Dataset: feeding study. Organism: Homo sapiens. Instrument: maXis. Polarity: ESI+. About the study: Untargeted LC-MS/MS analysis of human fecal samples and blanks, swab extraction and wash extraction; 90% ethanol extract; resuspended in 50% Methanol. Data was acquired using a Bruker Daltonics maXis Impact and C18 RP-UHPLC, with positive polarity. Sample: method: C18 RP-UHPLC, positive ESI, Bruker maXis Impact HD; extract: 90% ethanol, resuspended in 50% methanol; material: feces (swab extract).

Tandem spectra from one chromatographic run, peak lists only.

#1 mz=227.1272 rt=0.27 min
MAJOR (> 10 %) at m/z 164.9915	163.9946	159.0508	220.9820	110.9597	146.9797	192.9862	128.9694	191.9897	109.9624	141.0395	145.9838	127.9727	156.9658	174.9763	165.9929	202.9730	140.9699	201.9740	155.9679	100.9745	108.9617.

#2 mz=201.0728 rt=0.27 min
MAJOR (> 10 %) at m/z 162.9932	144.9828	126.9721	108.9617	134.9988	164.9924	163.9937	116.9873	98.9778	110.9596	153.0086	190.9880	138.9727	154.9686	127.9731	109.9621	172.9781	145.9838	128.9707	146.9813.
MINOR (≤ 10 %) at m/z 181.0033	82.9821.

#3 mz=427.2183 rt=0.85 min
MAJOR (> 10 %) at m/z 310.1390	427.2184	266.1135	246.1229	264.1340	208.1075	248.1030	292.1273	220.1119	311.1430.
MINOR (≤ 10 %) at m/z 153.0996	267.1164	163.0858	190.0975	238.1171	274.1177	137.0700	353.1832	383.1951	136.0761	181.0982	265.1340.

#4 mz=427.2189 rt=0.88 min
MAJOR (> 10 %) at m/z 310.1398	246.1234	266.1133	427.2187	208.1083	264.1344	292.1275	311.1413	248.1028	190.0980	163.0862	153.1005.
MINOR (≤ 10 %) at m/z 220.1106	353.1818	238.1190	181.0965	267.1171	206.0926	247.1271	137.0703	335.1711	282.1435.

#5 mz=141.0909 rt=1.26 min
MAJOR (> 10 %) at m/z 115.0539	117.0574	91.0543	77.0372	103.0528	128.0505	116.0599	80.9435.

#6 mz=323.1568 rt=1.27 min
MAJOR (> 10 %) at m/z 144.0803	120.0809	215.0842	162.0903	303.1415	185.1063	145.0838.
MINOR (≤ 10 %) at m/z 158.0614	156.0806	166.0597	134.0952	164.0677	84.0797	123.0794	174.0717	305.1524	116.0163	121.0991	153.1405	174.1037	276.1275	321.1554.

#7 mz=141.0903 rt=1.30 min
MAJOR (> 10 %) at m/z 115.0531	117.0578	91.0532	116.0583	127.0544.
MINOR (≤ 10 %) at m/z 128.0531	118.9439	77.0393.

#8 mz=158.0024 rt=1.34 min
MAJOR (> 10 %) at m/z 144.0802	143.0719	115.0531	117.0659.
MINOR (≤ 10 %) at m/z 91.0526	155.0596	142.0661	78.9980	116.0512	116.9752	105.0696	128.0509	89.0381	132.0854	71.9285	127.0506	145.0643.

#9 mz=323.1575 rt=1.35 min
MAJOR (> 10 %) at m/z 144.0799	215.0846	279.9970	303.1392	116.0146	261.0309	233.0343	158.0628	246.0440.
MINOR (≤ 10 %) at m/z 216.0854	263.9995	261.0881	308.0290	185.1057	120.0813	321.1819	295.0203	145.0844	217.0800	280.0262	174.1029	118.0487.

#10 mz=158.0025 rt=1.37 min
MAJOR (> 10 %) at m/z 144.0807	143.0722	117.0680	115.0534	155.0598.
MINOR (≤ 10 %) at m/z 128.0491	127.0534	91.0543	106.9906	142.0640	78.9969	72.9862	103.0544	129.0603	116.0616.

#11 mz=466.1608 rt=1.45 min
MAJOR (> 10 %) at m/z 466.1599	169.0966	127.0856	257.1965	223.1432	424.1501	201.0680	449.1426	355.1265	144.0795.
MINOR (≤ 10 %) at m/z 338.1047	368.2307	323.1541	240.1668	130.0881	170.1000	159.1141	322.1542	379.1312	400.2005	284.0529	336.0887.

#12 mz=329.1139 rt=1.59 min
MAJOR (> 10 %) at m/z 233.0127	158.0602	120.0446	162.0123	261.0072	247.0315	185.0716	186.1497	132.0430	234.0166	264.9883	190.0070	130.0669	166.0482	140.0701	220.0253	148.0365	235.0059.
MINOR (≤ 10 %) at m/z 329.1160	265.0997	262.0133	149.0588.

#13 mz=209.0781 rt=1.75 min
MAJOR (> 10 %) at m/z 162.0553	134.0609	144.0440	163.0566	116.0491.
MINOR (≤ 10 %) at m/z 89.0397	156.9755	137.1001	107.0487	174.9832	119.0824	86.0964	105.0329	123.0422	135.0606	145.0479	148.0404	92.0469.

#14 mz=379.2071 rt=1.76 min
MAJOR (> 10 %) at m/z 220.1170	114.0917	148.0600	174.1140	273.1807	202.1064	221.1205.
MINOR (≤ 10 %) at m/z 102.0549	120.0802	130.0864	136.0750	173.0681	156.1041	216.1229	209.0807	84.0811	234.1317	299.1649	379.2032	248.0991	94.0643	173.0921.

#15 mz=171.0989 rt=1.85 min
MAJOR (> 10 %) at m/z 126.0906	69.0334	123.0801	98.0964.
MINOR (≤ 10 %) at m/z 111.0069	126.0320	68.9955	127.0951	79.0551	150.0114	86.0594	124.0814	84.0804	108.0823	97.0069	90.9018.

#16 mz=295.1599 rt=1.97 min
MAJOR (> 10 %) at m/z 136.0751	91.0537	119.0479.
MINOR (≤ 10 %) at m/z 137.0794	123.0791	204.0657	237.1105	121.1009	107.0482	194.0761	150.0738	109.0987	195.1011	121.0627	202.0745	235.1246	116.0729	173.0932	95.0495	175.1133	120.0813	119.0845.

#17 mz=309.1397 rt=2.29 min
MAJOR (> 10 %) at m/z 210.0755	164.0714	137.0583	123.0782.
MINOR (≤ 10 %) at m/z 211.0749	249.1098	157.0176	129.0172	251.0858	146.0257	203.1040	237.1039	148.0756	209.0887	97.0633	100.9882	146.0577	205.0151	120.0854	169.0460	253.1399	121.0976.

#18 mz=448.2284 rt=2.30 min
MAJOR (> 10 %) at m/z 192.0865	193.0883	305.1715	148.0583	174.0761.
MINOR (≤ 10 %) at m/z 102.0538	140.0700	251.1251	246.1034	149.0615	146.0843	218.1348	306.1743.

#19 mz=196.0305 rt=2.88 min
MAJOR (> 10 %) at m/z 153.0112	181.0066	135.0442	107.0489.
MINOR (≤ 10 %) at m/z 108.0531	154.0149	125.0167	136.0477	157.0184.

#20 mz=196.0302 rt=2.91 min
MAJOR (> 10 %) at m/z 153.0123	181.0071	135.0446	107.0494.
MINOR (≤ 10 %) at m/z 154.0142	183.0043	196.0300	72.9369	182.0124	108.0531	136.0465	181.0783.

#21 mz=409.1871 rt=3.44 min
MAJOR (> 10 %) at m/z 407.1920	349.1856	409.1897.
MINOR (≤ 10 %) at m/z 350.1901	227.1309	136.0758	116.0704.

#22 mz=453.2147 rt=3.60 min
MAJOR (> 10 %) at m/z 451.2198	393.2142	453.2155.
MINOR (≤ 10 %) at m/z 394.2180.

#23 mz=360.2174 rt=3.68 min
MAJOR (> 10 %) at m/z 149.0723	212.0400	327.1249	150.0566	180.0368	181.0751.
MINOR (≤ 10 %) at m/z 180.0671	134.0486	213.0428	135.0688	180.0143	201.1251	122.0609	198.0241	326.1172	107.0738	163.0642	328.1287	142.0876	214.0372	312.1010	86.0968.

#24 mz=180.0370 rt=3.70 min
MAJOR (> 10 %) at m/z 165.0135	137.0182	106.0659	180.0371	107.0734.
MINOR (≤ 10 %) at m/z 166.0167	139.0647	93.0453	138.0206	122.0608	167.0099	152.0727	136.0773	92.0502	108.0801	110.0065	139.0142.

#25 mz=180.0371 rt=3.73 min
MAJOR (> 10 %) at m/z 165.0134	137.0178	180.0376	106.0664	107.0736.
MINOR (≤ 10 %) at m/z 139.0637	136.0772	166.0156	93.0462	167.0085	138.0204	122.0604	108.0790	152.0727	110.0071	150.0541	91.0556.

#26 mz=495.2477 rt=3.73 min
MAJOR (> 10 %) at m/z 495.2477	437.2427.
MINOR (≤ 10 %) at m/z 438.2441	173.1298	215.1409	136.0773	86.0971	234.1359	213.1275	110.0721	133.0885	120.0831	89.0626	128.1079	231.1110	87.0448	111.0451	164.0719	102.0552	159.0948	201.1249	251.1482.

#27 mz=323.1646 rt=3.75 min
MAJOR (> 10 %) at m/z 164.0726	136.0771	124.0770	182.0835.
MINOR (≤ 10 %) at m/z 165.0758	96.0817	137.0805	125.0801.

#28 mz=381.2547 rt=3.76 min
MAJOR (> 10 %) at m/z 264.1743	236.1792	151.0880	123.0929	265.1766	381.2568	152.0856.
MINOR (≤ 10 %) at m/z 165.1403	194.1447	209.1545	137.0723	136.0773	181.1359	120.0817	70.0664	86.0982	237.1820	379.2301	185.0740	164.0731	124.0790	96.0819.

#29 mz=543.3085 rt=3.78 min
MAJOR (> 10 %) at m/z 541.2698	213.1265.
MINOR (≤ 10 %) at m/z 133.0875	540.2784	89.0601	277.1597	214.1290	215.0881	136.0782	116.0719	114.0932	155.0729	111.0452	99.0449	87.0455	187.0927	281.1541.

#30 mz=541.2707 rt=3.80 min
MAJOR (> 10 %) at m/z 539.2755	541.2707	213.1258	481.2695.
MINOR (≤ 10 %) at m/z 215.0879	133.0868	187.0925	214.1288	482.2713	116.0714	89.0595	87.0451.

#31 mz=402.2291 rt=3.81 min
MAJOR (> 10 %) at m/z 128.1086	241.1941	86.0979.
MINOR (≤ 10 %) at m/z 129.1107	144.1034	289.1426	100.1130	195.1874	144.0820	120.0829	213.1980	176.0591.

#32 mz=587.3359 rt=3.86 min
MAJOR (> 10 %) at m/z 585.2970	213.1265	584.3043.
MINOR (≤ 10 %) at m/z 133.0873	89.0609	155.0721	214.1307	111.0449	87.0457.

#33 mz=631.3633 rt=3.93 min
MAJOR (> 10 %) at m/z 629.3260	213.1264	628.3356	133.0878.
MINOR (≤ 10 %) at m/z 89.0609	155.0723	177.1141	99.0449	214.1293	111.0456	245.0974	87.0455	305.1225	269.1008.

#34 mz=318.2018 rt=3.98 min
MAJOR (> 10 %) at m/z 246.1414	257.1698	247.1470	301.1609	231.1169	283.1487	150.0939	227.1216	89.0606	241.1375	228.1320	258.1718	202.1264	242.1445	256.1375	136.0781	213.1057	164.0735	132.0832.
MINOR (≤ 10 %) at m/z 162.0938	196.1011	243.1521.

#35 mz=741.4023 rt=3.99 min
MAJOR (> 10 %) at m/z 741.4023.

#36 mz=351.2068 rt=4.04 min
MAJOR (> 10 %) at m/z 89.0605	133.0878	177.1152	110.0727	194.1225	222.1178	134.0979	144.0813	288.1972	166.0896	175.1268	120.0822	349.1865	124.0776.
MINOR (≤ 10 %) at m/z 334.2190	192.1059	207.1130	123.0809	180.1055	87.0462	148.0775	148.1152.

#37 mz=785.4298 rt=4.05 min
MAJOR (> 10 %) at m/z 785.4301.
MINOR (≤ 10 %) at m/z 133.0885.

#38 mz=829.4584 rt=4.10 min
MAJOR (> 10 %) at m/z 829.4578.
MINOR (≤ 10 %) at m/z 133.0885	213.1275	177.1154	89.0610.

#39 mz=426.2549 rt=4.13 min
MAJOR (> 10 %) at m/z 89.0613	133.0883	180.1055	99.0457	87.0456	155.0736	111.0461	122.0671	177.1158	144.0810	129.0566	83.0509	125.0626	69.0347	173.0849.
MINOR (≤ 10 %) at m/z 131.0718	181.1081	73.0302	113.0623	102.0690	424.2778	137.0629.

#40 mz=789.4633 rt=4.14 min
MAJOR (> 10 %) at m/z 789.4626.
MINOR (≤ 10 %) at m/z 786.4327	133.0889	787.4381	785.4303	89.0611	177.1163	303.1419	542.2844	180.1062	564.2979	564.8035	182.0838	586.3149	301.1604	213.1307	542.7971.

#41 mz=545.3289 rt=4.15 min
MAJOR (> 10 %) at m/z 133.0885	89.0614	111.0461	155.0735	177.1159	87.0459	137.0624	199.1007	542.2910	243.1275	95.0509	287.1559	195.1272	113.0616.
MINOR (≤ 10 %) at m/z 131.0729	169.1009	542.7909	239.1538	99.0460	175.1005	331.1821	90.0647.

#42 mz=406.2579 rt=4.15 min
MAJOR (> 10 %) at m/z 89.0614	133.0888	102.0692	73.0301	177.1159	152.0730	87.0460	124.0825	80.0555	128.1098	166.0897.
MINOR (≤ 10 %) at m/z 243.0921	215.1436	206.1226	111.0744	134.0910	90.0647	146.0985	378.1617	115.0781	348.0958	279.1410.

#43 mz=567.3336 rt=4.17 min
MAJOR (> 10 %) at m/z 133.0886	89.0616	564.3030	177.1157	564.8055	155.0734	111.0462	213.1277	87.0459	437.2461	393.2192	565.3045	243.1282	137.0624	199.1015	305.1639	287.1548	349.1916	261.1369.
MINOR (≤ 10 %) at m/z 481.2714	195.1266	113.0617.

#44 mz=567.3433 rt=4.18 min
MAJOR (> 10 %) at m/z 133.0888	89.0615	177.1161	111.0463	155.0736	87.0458	564.3035	213.1282	137.0624	199.1005	243.1281	95.0512	564.8045.
MINOR (≤ 10 %) at m/z 287.1554	113.0618	195.1274	393.2189	437.2468	99.0457	349.1912	134.0912	565.3043.

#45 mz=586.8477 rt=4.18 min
MAJOR (> 10 %) at m/z 133.0887	89.0614	177.1159	393.2194	437.2462	305.1644	349.1914	261.1366	155.0736	217.1103	111.0464	481.2729	199.1012	243.1284	87.0459	287.1555	195.1271	331.1832	137.0626	239.1541.
MINOR (≤ 10 %) at m/z 525.2998	173.0832.

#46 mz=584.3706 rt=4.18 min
MAJOR (> 10 %) at m/z 133.0889	89.0614	437.2463	177.1162	393.2192	349.1919	305.1648	261.1376	481.2722	155.0739	87.0454	111.0464	287.1553	199.1007	243.1281	217.1092	239.1545	331.1818	195.1271	137.0623.
MINOR (≤ 10 %) at m/z 525.2999	131.0735.

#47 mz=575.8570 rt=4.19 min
MAJOR (> 10 %) at m/z 133.0887	89.0616	177.1160	155.0737	393.2188	111.0468	437.2455	349.1932	481.2746	87.0458	305.1637	137.0631	261.1378	199.1017	239.1546	243.1291	195.1271	287.1548	95.0509	217.1088.
MINOR (≤ 10 %) at m/z 175.1005	331.1819.

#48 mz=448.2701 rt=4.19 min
MAJOR (> 10 %) at m/z 133.0888	89.0614	177.1161	180.1064	124.0822	144.0806	87.0457	99.0459	102.0692.
MINOR (≤ 10 %) at m/z 166.0933	221.1441	111.0465	134.0926	122.0677	173.1322	233.0739	308.1214	131.0742	425.2310	145.1371	83.0509	86.0984.

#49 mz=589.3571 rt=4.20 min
MAJOR (> 10 %) at m/z 133.0889	89.0617	177.1163	586.3177	155.0741	111.0464	87.0461	586.8187	137.0627	199.1011	243.1279	287.1557	437.2473	195.1273.
MINOR (≤ 10 %) at m/z 393.2199	95.0511	587.3218	239.1542	134.0923	113.0623	481.2737	131.0730.

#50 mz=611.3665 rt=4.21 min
MAJOR (> 10 %) at m/z 608.3318	608.8328	133.0889	89.0617	609.3331	437.2468	393.2195	349.1918	481.2753	177.1160	305.1647	261.1369	217.1101	525.3019.
MINOR (≤ 10 %) at m/z 155.0741	111.0463	87.0460	199.1007	344.1781	287.1551	243.1282	609.8350.

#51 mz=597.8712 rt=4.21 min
MAJOR (> 10 %) at m/z 133.0888	89.0617	177.1164	393.2190	437.2475	155.0739	349.1923	481.2742	261.1376	305.1651	111.0463	87.0460	243.1283	199.1014	287.1559	217.1102	137.0624	195.1274	331.1837.
MINOR (≤ 10 %) at m/z 239.1547	113.0618	525.3017.

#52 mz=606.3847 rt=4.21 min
MAJOR (> 10 %) at m/z 133.0888	89.0615	343.1741	437.2468	177.1162	393.2198	481.2740	349.1920	305.1644	261.1375	155.0740	87.0459	217.1095	287.1552	111.0462	199.1009	525.3020	243.1289	344.1797	195.1275	173.0834	239.1551.

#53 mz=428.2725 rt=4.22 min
MAJOR (> 10 %) at m/z 89.0615	133.0892	301.1276	73.0302	124.0829	177.1165	102.0703	300.1421	87.0462	240.1084	80.0560	140.0735	180.1059	302.1320.
MINOR (≤ 10 %) at m/z 90.0665	111.0452	277.1031	426.2359	305.1644	233.0823	222.0979	229.1055.

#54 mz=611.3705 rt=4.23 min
MAJOR (> 10 %) at m/z 133.0890	89.0616	608.3320	177.1165	608.8328	155.0741	87.0458	111.0466	609.3342	199.1014	243.1289	287.1563	137.0632.
MINOR (≤ 10 %) at m/z 437.2487	393.2210	131.0733	113.0620	195.1277	481.2748	331.1838	134.0919	175.1008.

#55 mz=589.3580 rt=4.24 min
MAJOR (> 10 %) at m/z 133.0890	89.0617	177.1161	87.0457	155.0738	111.0466	243.1289	137.0625.
MINOR (≤ 10 %) at m/z 586.3181	287.1559	199.1010	195.1278	113.0624	239.1544	95.0513	131.0732	175.1008	99.0457	134.0927	331.1835	283.1801	375.2122.

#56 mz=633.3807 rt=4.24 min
MAJOR (> 10 %) at m/z 630.3456	133.0889	343.1743	630.8464	89.0616	631.3486	177.1161	437.2470	481.2756	393.2204	349.1923	305.1650	525.3006	261.1376	344.1778	155.0741	217.1096	111.0462	213.1288	287.1562	87.0458.
MINOR (≤ 10 %) at m/z 199.1011.

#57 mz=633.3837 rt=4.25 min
MAJOR (> 10 %) at m/z 133.0890	89.0617	630.3457	177.1165	343.1741	630.8478	155.0740	87.0459	111.0469	137.0632	631.3496	344.1813	199.1015	287.1564	437.2481	481.2746.
MINOR (≤ 10 %) at m/z 243.1286	393.2200	113.0625	331.1833	195.1269	134.0931.

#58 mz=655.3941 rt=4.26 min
MAJOR (> 10 %) at m/z 652.3603	133.0890	652.8617	89.0616	653.3608	177.1164	437.2474	481.2751	393.2199	349.1920	305.1658	525.3026	261.1381	87.0461	155.0741	653.8651.
MINOR (≤ 10 %) at m/z 217.1103	287.1566	111.0466	243.1286	137.0625	331.1835.

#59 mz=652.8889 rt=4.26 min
MAJOR (> 10 %) at m/z 133.0890	89.0617	177.1165	437.2470	481.2744	393.2197	349.1924	525.3020	305.1653	261.1380	87.0461	155.0736	287.1555	111.0464	243.1290	217.1103	331.1840	137.0625	199.1014.
MINOR (≤ 10 %) at m/z 569.3286	375.2124	195.1277.

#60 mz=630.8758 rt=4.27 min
MAJOR (> 10 %) at m/z 133.0890	89.0616	177.1165	155.0739	87.0460	111.0465	137.0630.
MINOR (≤ 10 %) at m/z 243.1289	287.1559	199.1014	113.0622	131.0734	95.0516	331.1836	195.1283	437.2470	481.2752	239.1542	343.1740	175.1010	283.1818	375.2107.

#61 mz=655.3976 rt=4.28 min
MAJOR (> 10 %) at m/z 133.0891	89.0618	652.3606	177.1165	652.8627	155.0741	87.0458	111.0466	481.2757	653.3629	199.1017	137.0627	437.2480	287.1560.
MINOR (≤ 10 %) at m/z 331.1839	131.0731	243.1283	393.2205	113.0624	349.1927	95.0515	239.1553.

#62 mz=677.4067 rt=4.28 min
MAJOR (> 10 %) at m/z 674.3734	133.0890	674.8759	89.0617	675.3769	177.1168	481.2745	437.2479	393.2209	525.3017	349.1927	305.1656	261.1380	675.8754	155.0739	87.0461.
MINOR (≤ 10 %) at m/z 569.3306	111.0465	217.1110	287.1565	243.1290	137.0630.

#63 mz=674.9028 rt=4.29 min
MAJOR (> 10 %) at m/z 133.0891	89.0618	177.1168	481.2756	437.2476	525.3030	393.2198	349.1930	305.1653	261.1379	155.0736	87.0460	287.1570	243.1290	569.3293	199.1012.
MINOR (≤ 10 %) at m/z 331.1852	111.0467	217.1102	239.1553	137.0631	131.0732.
